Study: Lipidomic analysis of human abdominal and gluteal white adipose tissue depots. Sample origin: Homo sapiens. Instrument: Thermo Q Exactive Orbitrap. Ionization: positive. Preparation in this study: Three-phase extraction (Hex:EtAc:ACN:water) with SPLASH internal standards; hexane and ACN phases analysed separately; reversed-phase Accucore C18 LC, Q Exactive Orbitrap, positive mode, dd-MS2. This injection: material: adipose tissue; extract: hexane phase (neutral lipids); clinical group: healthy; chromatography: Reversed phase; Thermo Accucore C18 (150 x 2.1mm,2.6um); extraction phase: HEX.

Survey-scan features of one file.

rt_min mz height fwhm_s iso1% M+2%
15.14 437.3633 8.7e4 11 - -
15.18 860.7356 9.6e5 43 59 -
15.18 648.6306 5.7e5 14 - -
15.18 878.7457 1.6e5 43 75 -
15.18 702.5392 1.3e5 89 - -
15.18 772.6465 1.0e5 19 - -
15.18 552.1986 7.8e4 24 - -
15.23 782.6874 1.4e5 102 - -
15.23 651.8683 1.3e5 319 - -
15.23 269.2482 1.0e5 276 - -
15.23 333.3004 9.0e4 43 - -
15.23 404.3016 8.6e4 91 - -
15.27 781.5766 8.8e5 22 - -
15.27 930.7769 1.9e5 33 63 -
15.32 778.6569 2.3e5 51 47 -
15.32 311.9298 1.6e5 386 - -
15.32 409.3324 1.2e5 19 - -
15.32 427.8476 1.1e5 542 - -
15.32 446.8890 9.5e4 46 - -
15.32 760.8230 8.0e4 27 - -
15.32 307.1907 7.9e4 25 - -
15.37 689.5613 6.9e5 46 - -
15.37 794.6881 2.3e5 22 51 -
15.37 537.5728 2.2e5 11 - -
15.37 905.7647 1.8e5 70 - -
15.37 799.6419 1.5e5 14 - -
15.37 932.7927 1.3e5 78 - -
15.37 804.6727 1.2e5 54 - -
15.37 712.6373 1.2e5 38 - -
15.37 259.1910 9.1e4 43 - -
15.37 550.4182 9.1e4 24 - -
15.41 917.7230 5.2e5 59 - -
15.41 299.1108 2.3e5 199 - -
15.41 396.9078 8.0e4 35 - -
15.46 447.9052 3.9e5 394 - -
15.46 379.9174 2.9e5 392 - -
15.46 815.7012 1.7e5 16 - -
15.46 934.8097 1.3e5 14 - -
15.46 827.6754 1.0e5 24 - -
15.46 514.4107 9.2e4 16 - -
15.46 500.3960 9.0e4 113 - -
15.50 701.5710 1.0e6 35 49 11
15.50 891.7070 8.2e5 73 59 -
15.50 670.6007 6.4e5 38 45 -
15.50 807.5920 5.9e5 22 63 -
15.50 717.5447 2.4e5 35 47 -
15.50 768.6724 1.3e5 19 - -
15.50 442.3025 1.2e5 123 - -
15.55 886.7510 9.2e5 76 61 -
15.55 782.5810 5.4e5 35 42 -
15.55 675.5552 4.6e5 22 44 -
15.55 787.5402 2.7e5 11 - -
15.55 422.8828 1.5e5 346 - -
15.55 907.6807 1.3e5 46 - -
15.55 691.5296 9.4e4 11 - -
15.59 784.6464 3.6e5 24 54 -
15.59 789.6017 2.7e5 22 51 -
15.59 536.1670 1.4e5 51 - -
15.59 478.8450 1.2e5 145 - -
15.59 417.3466 1.0e5 97 - -
15.59 253.1805 9.2e4 22 - -
15.59 854.6944 9.2e4 11 - -
15.59 342.8695 8.9e4 24 - -
15.59 909.7946 8.4e4 13 - -
15.64 648.6312 5.9e5 14 51 -
15.64 622.6152 4.3e5 14 - -
15.64 644.5974 3.6e5 14 - -
15.64 269.2270 2.1e5 16 - -
15.64 836.6796 1.7e5 30 - -
15.64 410.8573 1.6e5 332 - -
15.64 822.7195 1.2e5 33 - -
15.64 841.6342 1.2e5 16 - -
15.64 372.1670 8.9e4 43 - -
15.64 518.4071 8.4e4 22 - -
15.73 817.6339 1.2e6 46 56 -
15.73 833.6079 3.4e5 46 - -
15.73 583.8807 1.8e5 441 - -
15.73 336.1294 1.6e5 105 - -
15.73 569.4349 1.1e5 43 - -
15.73 391.1081 8.4e4 24 - -
15.77 727.5867 1.1e6 32 48 12
15.77 536.4393 1.1e6 24 45 -
15.77 451.2313 3.2e5 199 - -
15.77 743.5610 2.3e5 27 52 -
15.77 284.9109 9.7e4 13 - -
15.82 810.6635 5.7e5 11 62 -
15.82 815.6185 3.6e5 13 - -
15.86 425.2159 2.1e5 381 - -
15.86 415.1068 8.4e4 32 - -
15.91 437.8763 2.6e5 586 - -
15.95 753.6022 7.3e5 38 51 -
15.95 420.8860 5.0e5 394 - -
15.95 779.6174 4.1e5 35 49 -
15.95 769.5769 1.3e5 27 - -
15.95 674.4131 1.1e5 314 - -
15.95 546.8327 1.1e5 123 - -
15.99 838.7483 1.4e6 48 55 -
15.99 843.7033 1.0e6 38 58 18
15.99 642.6173 6.1e5 11 53 -
15.99 815.6723 4.4e5 27 46 -
15.99 918.7260 3.7e5 57 - -
15.99 775.6655 3.4e5 51 - -
15.99 385.1791 2.0e5 384 - -
15.99 313.3666 1.1e5 316 - -
16.04 748.6464 1.2e6 40 51 -
16.04 912.7674 6.5e5 59 57 -
16.04 811.7228 2.9e5 54 - -
16.04 943.7378 2.1e5 40 72 -
16.04 702.8653 1.5e5 228 - -
16.04 285.2067 1.2e5 807 - -
16.04 571.4616 9.5e4 174 - -
16.08 721.6114 6.7e5 13 - -
16.08 493.4260 4.4e5 13 - -
16.08 352.8983 4.1e5 397 - -
16.08 710.6953 3.4e5 32 - -
16.08 812.7310 2.8e5 19 - -
16.08 817.6862 2.3e5 13 - -
16.08 365.1063 2.3e5 400 - -
16.08 938.7840 2.2e5 40 - -
16.08 822.7194 2.1e5 11 - -
16.08 439.1514 1.9e5 456 - -
16.08 270.9783 1.8e5 463 - -
16.08 273.1855 1.4e5 324 - -
16.13 467.4103 6.4e5 13 - -
16.13 521.4575 3.5e5 30 - -
16.13 874.7499 3.2e5 30 45 -
16.13 773.5452 2.5e5 43 - -
16.13 879.7066 2.1e5 13 - -
16.13 800.5633 2.0e5 30 - -
16.13 729.5208 1.9e5 113 - -
16.13 370.1294 1.5e5 273 - -
16.13 715.5205 1.5e5 11 - -
16.13 354.8952 1.5e5 246 - -
16.17 411.3473 2.8e5 27 - -
16.17 859.6216 2.6e5 19 - -
16.17 834.6120 2.1e5 40 - -
16.17 774.5469 2.0e5 16 - -
16.17 782.6850 2.0e5 30 - -
16.17 754.6545 1.9e5 35 - -
16.17 692.8366 1.6e5 262 - -
16.17 1105.8638 1.2e5 13 - -
16.22 759.5794 1.1e6 27 - -
16.22 774.6613 7.4e5 48 - -
16.22 883.6793 7.3e5 24 57 -
16.22 439.3793 5.9e5 24 42 -
16.22 810.7188 5.1e5 43 - -
16.22 932.7911 4.4e5 24 52 -
16.22 519.4416 4.3e5 16 - -
16.22 808.7023 3.6e5 35 58 -
16.22 465.3945 3.4e5 38 - -
16.22 801.6814 3.3e5 38 - -
16.22 283.2638 2.6e5 449 - -
16.22 848.7354 2.5e5 35 - -
16.22 879.8208 1.9e5 351 - -
16.22 267.1725 1.6e5 338 - -
16.22 573.4897 1.5e5 35 - -
16.26 772.6455 1.6e6 14 55 -
16.26 843.6481 8.3e5 27 56 -
16.26 935.7109 4.7e5 19 61 -
16.26 777.6008 4.5e5 14 - -
16.26 835.6043 4.0e5 13 55 -
16.26 857.6635 3.2e5 24 57 -
16.26 495.4416 2.7e5 16 - -
16.26 767.6894 2.3e5 38 - -
16.26 529.4625 2.2e5 11 - -
16.26 763.5924 2.0e5 30 - -
16.26 547.4728 1.9e5 24 - -
16.26 799.5608 1.8e5 16 - -
16.26 880.7575 1.4e5 32 - -
16.26 256.9626 1.3e5 247 - -
16.26 288.2538 1.1e5 38 - -
16.31 786.5980 2.7e5 38 - -
16.31 826.5800 2.5e5 30 57 -
16.31 855.7456 2.2e5 57 - -
16.31 811.6432 1.5e5 22 - -
16.35 824.6760 6.7e5 16 53 -
16.35 906.7747 6.0e5 24 59 -
16.35 491.4105 3.5e5 22 - -
16.35 571.4307 1.9e5 11 - -
16.40 746.6303 1.0e6 11 50 -
16.40 909.6948 8.7e5 30 64 -
16.40 437.3632 4.7e5 27 - -
16.40 760.5802 3.4e5 27 - -
16.40 793.7059 1.9e5 30 - -
16.40 253.2168 1.6e5 967 - -
16.40 256.2641 1.5e5 343 - -
16.40 293.1963 1.4e5 43 - -
16.44 803.6161 6.1e5 14 61 -
16.44 251.0473 5.7e5 400 - -
16.44 806.6871 5.3e5 40 55 -
16.44 780.6712 5.0e5 40 56 -
16.44 463.3789 4.1e5 16 - -
16.44 788.6165 2.9e5 14 - -
16.44 696.6151 2.5e5 13 - -
16.44 840.7572 2.3e5 40 - -
16.44 647.5603 2.1e5 11 - -
16.44 881.7614 2.0e5 48 - -
16.44 259.1330 1.7e5 202 - -
16.44 388.3430 1.5e5 225 - -
16.44 651.8675 1.4e5 43 - -
